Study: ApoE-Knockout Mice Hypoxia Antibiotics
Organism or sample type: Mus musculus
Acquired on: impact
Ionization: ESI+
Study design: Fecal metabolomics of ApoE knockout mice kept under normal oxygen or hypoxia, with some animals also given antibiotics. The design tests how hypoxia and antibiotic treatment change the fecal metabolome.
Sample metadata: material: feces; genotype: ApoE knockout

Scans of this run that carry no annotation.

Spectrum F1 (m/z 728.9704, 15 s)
169.986 ... 100
361.001 ... 89
325.010 ... 67
311.024 ... 64
305.075 ... 63
204.088 ... 61
365.100 ... 60
436.963 ... 57
426.006 ... 54
699.197 ... 54

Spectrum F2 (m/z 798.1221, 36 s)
160.075 ... 100
161.079 ... 18
622.028 ... 12
177.099 ... 10
204.091 ... 6
143.071 ... 5
110.061 ... 4
134.061 ... 4
621.941 ... 4
692.788 ... 4

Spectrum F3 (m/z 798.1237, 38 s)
160.075 ... 100
622.035 ... 26
177.099 ... 13
161.077 ... 10
623.022 ... 7
389.169 ... 5
506.001 ... 5
173.127 ... 5
240.108 ... 5
98.967 ... 4

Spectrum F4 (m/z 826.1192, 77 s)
622.028 ... 100
188.071 ... 47
623.037 ... 20
205.096 ... 20
190.077 ... 8
189.070 ... 7
624.036 ... 7
159.088 ... 7
186.073 ... 6
530.804 ... 6

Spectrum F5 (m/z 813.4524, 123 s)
242.114 ... 100
313.150 ... 79
303.171 ... 60
180.101 ... 43
478.260 ... 35
575.328 ... 32
298.175 ... 28
592.310 ... 26
131.079 ... 25
214.117 ... 25

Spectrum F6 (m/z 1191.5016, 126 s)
462.266 ... 100
480.277 ... 67
498.287 ... 56
463.269 ... 27
481.279 ... 21
499.290 ... 17
516.298 ... 14
1013.575 ... 13
1031.589 ... 12
337.252 ... 12

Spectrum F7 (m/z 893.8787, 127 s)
462.266 ... 100
480.276 ... 48
463.268 ... 31
498.287 ... 27
337.250 ... 22
481.281 ... 13
464.267 ... 9
499.290 ... 8
338.255 ... 7
516.299 ... 6

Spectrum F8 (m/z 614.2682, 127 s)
462.266 ... 100
337.251 ... 41
463.268 ... 30
480.276 ... 16
338.254 ... 13
126.021 ... 13
319.241 ... 12
464.265 ... 10
208.063 ... 10
227.142 ... 9

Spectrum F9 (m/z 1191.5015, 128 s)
462.266 ... 100
480.276 ... 75
498.287 ... 57
463.270 ... 32
481.280 ... 22
499.290 ... 19
516.298 ... 14
337.251 ... 13
1013.577 ... 12
464.268 ... 9

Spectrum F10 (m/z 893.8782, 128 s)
462.265 ... 100
480.276 ... 53
463.267 ... 34
498.286 ... 33
337.251 ... 27
481.280 ... 15
464.266 ... 11
499.287 ... 9
478.263 ... 9
482.279 ... 7

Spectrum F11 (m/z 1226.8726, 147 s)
373.274 ... 100
355.263 ... 64
374.276 ... 22
356.266 ... 16
391.283 ... 15
817.578 ... 5
337.252 ... 4
392.286 ... 4
818.583 ... 4
409.293 ... 3

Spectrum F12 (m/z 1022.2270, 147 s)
373.274 ... 100
355.263 ... 81
374.276 ... 25
356.265 ... 20
391.283 ... 12
337.251 ... 7
392.285 ... 4
375.278 ... 3

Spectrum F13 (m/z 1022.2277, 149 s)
373.272 ... 100
355.261 ... 60
374.275 ... 44
337.250 ... 28
356.265 ... 23
391.284 ... 13
147.115 ... 10
145.100 ... 8
357.268 ... 7
159.115 ... 7

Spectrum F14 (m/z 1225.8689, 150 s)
373.273 ... 100
355.262 ... 51
389.268 ... 33
374.276 ... 28
353.247 ... 27
407.278 ... 25
371.257 ... 20
356.266 ... 15
390.271 ... 13
391.281 ... 13

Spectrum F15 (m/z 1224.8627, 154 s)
373.273 ... 100
391.284 ... 78
355.262 ... 58
374.277 ... 24
392.286 ... 20
356.266 ... 15
817.579 ... 9
337.251 ... 6
818.587 ... 5
407.277 ... 5

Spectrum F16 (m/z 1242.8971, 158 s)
373.275 ... 100
426.322 ... 44
817.582 ... 26
374.278 ... 24
355.263 ... 14
818.585 ... 13
391.284 ... 10
427.324 ... 9
799.571 ... 4
356.267 ... 4

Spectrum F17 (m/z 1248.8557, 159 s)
431.277 ... 100
373.273 ... 60
374.277 ... 43
426.321 ... 36
839.562 ... 31
427.324 ... 30
355.263 ... 27
432.280 ... 24
818.584 ... 20
356.266 ... 19

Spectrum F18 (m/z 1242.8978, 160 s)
373.274 ... 100
426.321 ... 77
355.263 ... 33
817.581 ... 33
374.277 ... 21
427.324 ... 18
818.585 ... 15
391.284 ... 10
356.266 ... 9
799.571 ... 5

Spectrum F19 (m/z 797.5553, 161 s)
355.262 ... 100
373.272 ... 44
356.265 ... 20
374.275 ... 11
353.246 ... 10
389.266 ... 10
371.257 ... 8
357.274 ... 7
337.252 ... 6
245.151 ... 5

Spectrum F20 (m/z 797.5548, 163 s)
355.262 ... 100
373.271 ... 40
356.266 ... 17
389.267 ... 14
371.257 ... 14
353.248 ... 9
337.254 ... 8
335.235 ... 7
389.190 ... 6
354.241 ... 5

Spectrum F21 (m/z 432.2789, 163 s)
161.133 ... 100
432.280 ... 100
119.083 ... 78
133.101 ... 75
131.088 ... 69
227.179 ... 54
147.116 ... 52
285.180 ... 52
175.144 ... 49
215.178 ... 48

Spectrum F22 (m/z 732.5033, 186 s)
318.299 ... 100
300.289 ... 26
319.302 ... 19
282.278 ... 15
301.292 ... 7
184.072 ... 6
283.281 ... 4

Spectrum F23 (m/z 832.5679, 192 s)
299.257 ... 100
440.275 ... 49
300.261 ... 26
422.265 ... 22
441.279 ... 13
379.225 ... 9
357.280 ... 7
423.269 ... 5
216.062 ... 5
268.262 ... 4

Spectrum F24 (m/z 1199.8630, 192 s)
415.282 ... 100
416.285 ... 26
433.293 ... 26
807.572 ... 16
808.576 ... 9
434.295 ... 6
417.287 ... 3

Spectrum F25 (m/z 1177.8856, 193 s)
357.280 ... 100
358.282 ... 35
375.289 ... 22
785.592 ... 16
339.268 ... 8
786.594 ... 7
376.292 ... 4

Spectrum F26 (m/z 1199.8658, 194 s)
415.282 ... 100
416.284 ... 25
433.292 ... 24
807.573 ... 17
808.575 ... 8
434.295 ... 7
417.287 ... 3

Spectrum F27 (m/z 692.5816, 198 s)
282.279 ... 100
283.281 ... 19
300.288 ... 11
284.292 ... 8
252.267 ... 8
302.305 ... 7
264.269 ... 4
303.309 ... 3

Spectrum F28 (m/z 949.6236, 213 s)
496.339 ... 100
184.073 ... 50
497.341 ... 26
104.107 ... 16
498.346 ... 7
478.328 ... 6
185.075 ... 5
518.321 ... 5

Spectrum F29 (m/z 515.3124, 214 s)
459.247 ... 100
104.106 ... 38
146.981 ... 26
313.273 ... 25
460.249 ... 9
184.072 ... 4
478.327 ... 4
415.223 ... 4
314.276 ... 4
86.095 ... 3

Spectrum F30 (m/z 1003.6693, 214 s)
496.338 ... 100
518.322 ... 62
184.073 ... 60
104.107 ... 43
497.344 ... 35
459.246 ... 33
519.324 ... 22
508.336 ... 18
991.671 ... 15
510.356 ... 10

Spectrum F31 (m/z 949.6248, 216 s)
496.339 ... 100
184.073 ... 38
497.343 ... 28
104.106 ... 17
478.329 ... 6
498.344 ... 6
479.331 ... 4

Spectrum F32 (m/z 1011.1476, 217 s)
518.320 ... 100
104.106 ... 37
459.247 ... 36
519.325 ... 20
1011.146 ... 6
460.250 ... 6
496.338 ... 6
520.333 ... 4
510.356 ... 3

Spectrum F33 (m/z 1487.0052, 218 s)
496.340 ... 100
991.671 ... 46
992.675 ... 26
497.342 ... 23
184.073 ... 10
104.106 ... 9
993.679 ... 7
498.344 ... 4

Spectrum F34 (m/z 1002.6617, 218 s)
496.338 ... 100
518.320 ... 70
184.073 ... 38
104.107 ... 37
497.341 ... 29
459.247 ... 29
519.323 ... 17
991.673 ... 15
992.673 ... 9
460.248 ... 7

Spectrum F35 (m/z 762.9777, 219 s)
104.106 ... 100
184.073 ... 94
518.321 ... 41
459.245 ... 40
515.312 ... 23
478.329 ... 22
515.813 ... 20
313.272 ... 15
762.981 ... 14
519.317 ... 12

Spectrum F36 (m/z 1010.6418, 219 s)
518.320 ... 100
104.106 ... 36
459.247 ... 31
519.323 ... 20
460.251 ... 6
510.353 ... 4
184.074 ... 4
1010.640 ... 3
496.339 ... 3
515.315 ... 3

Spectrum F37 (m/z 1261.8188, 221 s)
518.320 ... 100
104.106 ... 61
519.325 ... 39
1013.649 ... 38
496.340 ... 38
184.073 ... 30
1014.658 ... 27
459.249 ... 25
510.357 ... 13
460.250 ... 10

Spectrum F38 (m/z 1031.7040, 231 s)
522.355 ... 100
510.354 ... 73
184.073 ... 59
104.107 ... 30
511.354 ... 28
523.357 ... 25
1031.704 ... 19
544.337 ... 17
532.336 ... 9
512.354 ... 8

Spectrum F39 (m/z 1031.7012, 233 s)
522.354 ... 100
510.354 ... 86
184.073 ... 68
104.106 ... 41
523.355 ... 28
511.358 ... 25
1031.703 ... 24
544.337 ... 9
492.342 ... 7
512.359 ... 7

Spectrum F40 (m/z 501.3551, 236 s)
501.354 ... 100
184.074 ... 43
104.108 ... 23
187.113 ... 17
445.265 ... 15
186.075 ... 12
185.077 ... 11
97.020 ... 10
175.147 ... 10
169.929 ... 10

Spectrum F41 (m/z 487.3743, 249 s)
487.376 ... 100
342.307 ... 11
343.311 ... 9
207.133 ... 6
485.296 ... 6
341.299 ... 5
161.139 ... 5
125.084 ... 5
197.128 ... 5
104.108 ... 5

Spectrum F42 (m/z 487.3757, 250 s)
487.374 ... 100
343.311 ... 13
312.313 ... 9
177.092 ... 9
131.083 ... 9
191.046 ... 8
255.208 ... 7
84.091 ... 7
159.123 ... 7
262.232 ... 7

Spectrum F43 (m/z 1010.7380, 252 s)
546.352 ... 100
487.278 ... 34
547.354 ... 28
525.373 ... 19
104.106 ... 15
524.370 ... 13
184.074 ... 12
526.375 ... 9
548.359 ... 7
488.280 ... 7

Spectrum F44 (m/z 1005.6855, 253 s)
524.370 ... 100
184.073 ... 55
525.373 ... 32
104.107 ... 12
546.351 ... 11
506.361 ... 5
185.076 ... 5
487.281 ... 4
526.375 ... 4

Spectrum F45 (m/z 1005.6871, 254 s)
524.370 ... 100
184.073 ... 43
525.373 ... 29
104.106 ... 15
546.352 ... 7
526.374 ... 6
506.359 ... 5
487.282 ... 4
185.075 ... 3

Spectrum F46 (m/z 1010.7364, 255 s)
546.352 ... 100
487.277 ... 36
184.073 ... 35
104.106 ... 35
547.353 ... 28
525.374 ... 27
524.372 ... 24
526.375 ... 13
488.283 ... 10
548.359 ... 5

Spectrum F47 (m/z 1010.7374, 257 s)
546.353 ... 100
104.106 ... 36
487.279 ... 29
547.357 ... 28
525.372 ... 21
524.368 ... 16
184.074 ... 15
548.360 ... 10
526.379 ... 8
488.279 ... 5

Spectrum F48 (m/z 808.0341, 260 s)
487.279 ... 100
546.352 ... 82
104.107 ... 64
488.283 ... 31
184.075 ... 22
547.349 ... 18
146.980 ... 14
524.372 ... 10
543.345 ... 9
538.396 ... 8

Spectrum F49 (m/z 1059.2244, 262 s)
524.370 ... 100
546.354 ... 82
104.106 ... 59
184.073 ... 47
547.357 ... 33
487.276 ... 31
525.372 ... 24
1047.740 ... 10
538.378 ... 9
488.284 ... 8

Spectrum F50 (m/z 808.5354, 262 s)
546.352 ... 100
487.279 ... 75
104.107 ... 52
547.353 ... 40
488.280 ... 24
184.073 ... 21
552.536 ... 12
341.304 ... 11
548.355 ... 9
489.282 ... 7

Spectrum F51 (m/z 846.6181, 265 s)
546.352 ... 100
487.279 ... 58
104.107 ... 28
547.356 ... 25
488.282 ... 14
548.357 ... 6

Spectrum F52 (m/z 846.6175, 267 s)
546.352 ... 100
487.278 ... 69
104.106 ... 34
547.355 ... 30
488.282 ... 16
548.357 ... 7
146.982 ... 4
489.282 ... 4

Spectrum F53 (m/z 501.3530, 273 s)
501.354 ... 100
184.073 ... 5
437.208 ... 4
483.342 ... 4
113.062 ... 3
163.107 ... 3
499.376 ... 3
461.261 ... 3
372.311 ... 3
124.997 ... 3

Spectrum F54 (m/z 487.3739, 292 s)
487.370 ... 100
197.077 ... 15
321.269 ... 6
227.122 ... 5
193.072 ... 5
201.107 ... 5
397.280 ... 5
226.123 ... 5
348.251 ... 5
485.351 ... 5

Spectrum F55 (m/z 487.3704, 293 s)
487.371 ... 100
197.079 ... 20
485.355 ... 17
161.063 ... 8
107.048 ... 7
469.276 ... 7
237.103 ... 7
215.150 ... 6
364.255 ... 6
107.077 ... 6

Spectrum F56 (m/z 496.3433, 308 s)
184.072 ... 100
322.347 ... 24
104.105 ... 15
124.997 ... 14
98.984 ... 8
313.273 ... 7
340.356 ... 7
323.350 ... 6
163.013 ... 6
86.096 ... 6

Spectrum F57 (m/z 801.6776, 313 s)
184.073 ... 100
538.519 ... 24
539.516 ... 14
185.078 ... 11
326.309 ... 5
186.076 ... 4
561.317 ... 3
127.009 ... 3
540.535 ... 3

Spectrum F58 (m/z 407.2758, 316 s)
407.274 ... 100
95.086 ... 13
295.150 ... 12
149.136 ... 8
59.983 ... 7
155.010 ... 7
281.167 ... 7
185.131 ... 7
205.103 ... 7
137.136 ... 7

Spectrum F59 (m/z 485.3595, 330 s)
485.358 ... 100
321.277 ... 14
187.075 ... 4
322.275 ... 3
165.091 ... 3
483.379 ... 2
166.093 ... 2
483.343 ... 2
195.089 ... 1
159.122 ... 1

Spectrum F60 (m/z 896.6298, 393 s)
554.511 ... 100
572.521 ... 60
282.276 ... 38
555.515 ... 24
300.289 ... 17
573.525 ... 16
536.500 ... 15
264.267 ... 12
537.506 ... 12
265.255 ... 11

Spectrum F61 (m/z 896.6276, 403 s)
554.512 ... 100
572.523 ... 79
282.278 ... 63
555.517 ... 37
573.532 ... 35
300.289 ... 33
536.503 ... 22
264.271 ... 20
265.258 ... 19
538.516 ... 15

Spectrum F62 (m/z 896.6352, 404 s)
554.515 ... 100
282.280 ... 75
572.524 ... 45
573.529 ... 43
264.264 ... 35
536.498 ... 33
300.288 ... 32
555.516 ... 30
301.293 ... 20
265.250 ... 18

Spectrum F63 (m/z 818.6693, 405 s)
184.073 ... 100
638.604 ... 16
282.278 ... 14
185.075 ... 10
815.559 ... 10
636.588 ... 9
264.269 ... 6
300.284 ... 5
301.288 ... 5
602.559 ... 5

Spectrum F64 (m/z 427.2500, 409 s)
165.090 ... 100
247.012 ... 62
232.996 ... 58
229.001 ... 43
197.011 ... 35
231.014 ... 34
213.007 ... 29
217.000 ... 28
214.986 ... 23
179.001 ... 22

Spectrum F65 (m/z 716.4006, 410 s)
184.073 ... 100
119.085 ... 45
133.062 ... 16
303.181 ... 13
245.117 ... 11
250.137 ... 11
185.096 ... 11
104.104 ... 10
129.052 ... 9
699.373 ... 9

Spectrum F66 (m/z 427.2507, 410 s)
165.090 ... 100
247.010 ... 59
232.997 ... 55
197.010 ... 41
229.000 ... 39
213.004 ... 33
164.082 ... 32
231.017 ... 30
214.985 ... 24
179.001 ... 24

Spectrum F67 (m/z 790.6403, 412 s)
184.073 ... 100
610.575 ... 14
185.077 ... 13
282.278 ... 8
611.580 ... 5
264.271 ... 4
186.082 ... 4
300.292 ... 4
310.306 ... 4
265.263 ... 4

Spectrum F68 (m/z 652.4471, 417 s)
435.301 ... 100
218.153 ... 78
436.300 ... 27
219.155 ... 17
264.268 ... 12
437.309 ... 11
282.278 ... 10
650.491 ... 9
108.054 ... 9
265.267 ... 9

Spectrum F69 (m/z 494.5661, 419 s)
494.565 ... 100
184.075 ... 18
107.086 ... 10
104.108 ... 9
270.312 ... 9
309.112 ... 8
298.357 ... 8
124.999 ... 8
195.176 ... 7
217.191 ... 7

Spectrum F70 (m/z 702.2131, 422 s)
355.069 ... 100
299.061 ... 66
223.062 ... 55
359.028 ... 45
356.069 ... 34
184.073 ... 33
167.054 ... 31
225.042 ... 30
300.065 ... 30
285.008 ... 29

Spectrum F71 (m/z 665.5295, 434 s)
665.533 ... 100
523.471 ... 45
325.236 ... 15
173.017 ... 12
524.464 ... 12
167.998 ... 10
250.253 ... 10
299.252 ... 10
95.084 ... 10
149.137 ... 9

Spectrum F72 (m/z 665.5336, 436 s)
665.532 ... 100
523.469 ... 28
524.475 ... 19
99.077 ... 16
175.132 ... 15
115.032 ... 13
325.237 ... 12
269.264 ... 11
663.410 ... 11
109.104 ... 10

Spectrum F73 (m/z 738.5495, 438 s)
738.551 ... 100
184.072 ... 60
185.079 ... 14
242.162 ... 11
80.061 ... 11
427.315 ... 11
612.390 ... 10
133.088 ... 9
186.076 ... 9
360.215 ... 8

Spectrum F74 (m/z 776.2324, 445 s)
355.070 ... 100
299.062 ... 67
359.030 ... 46
223.063 ... 39
357.068 ... 38
356.070 ... 35
429.090 ... 35
167.055 ... 31
225.044 ... 22
371.102 ... 20

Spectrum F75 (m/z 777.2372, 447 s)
355.068 ... 100
359.031 ... 42
225.043 ... 33
371.099 ... 31
429.091 ... 25
281.052 ... 24
299.060 ... 19
356.069 ... 18
223.062 ... 17
373.086 ... 17

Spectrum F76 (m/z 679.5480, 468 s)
679.549 ... 100
551.326 ... 59
495.262 ... 54
184.073 ... 45
607.388 ... 29
264.274 ... 27
663.448 ... 27
677.505 ... 19
440.199 ... 17
552.334 ... 16

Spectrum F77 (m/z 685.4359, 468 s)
685.437 ... 100
683.571 ... 13
497.283 ... 13
300.288 ... 12
233.170 ... 11
683.440 ... 11
145.994 ... 11
431.280 ... 10
111.121 ... 10
264.269 ... 10

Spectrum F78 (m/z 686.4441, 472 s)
686.441 ... 100
117.091 ... 23
265.253 ... 14
273.176 ... 12
305.238 ... 12
106.068 ... 11
137.134 ... 11
545.435 ... 11
666.633 ... 11
120.967 ... 10

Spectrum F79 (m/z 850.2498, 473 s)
355.069 ... 100
299.060 ... 41
357.066 ... 40
223.063 ... 31
359.027 ... 31
285.010 ... 30
371.101 ... 27
167.055 ... 25
373.083 ... 22
429.087 ... 19

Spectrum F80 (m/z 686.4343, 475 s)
686.440 ... 100
164.005 ... 18
545.456 ... 15
523.477 ... 11
563.447 ... 10
661.431 ... 10
447.294 ... 10
614.388 ... 10
97.071 ... 9
612.050 ... 9

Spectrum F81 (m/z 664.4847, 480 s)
523.470 ... 100
495.263 ... 38
524.473 ... 30
299.256 ... 18
551.322 ... 17
439.205 ... 17
268.262 ... 15
570.919 ... 12
607.398 ... 12
264.264 ... 11

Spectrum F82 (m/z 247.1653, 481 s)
124.085 ... 100
148.084 ... 18
107.058 ... 13
165.110 ... 10
125.089 ... 10
149.089 ... 5
149.068 ... 5
189.115 ... 4
108.058 ... 4
151.100 ... 4
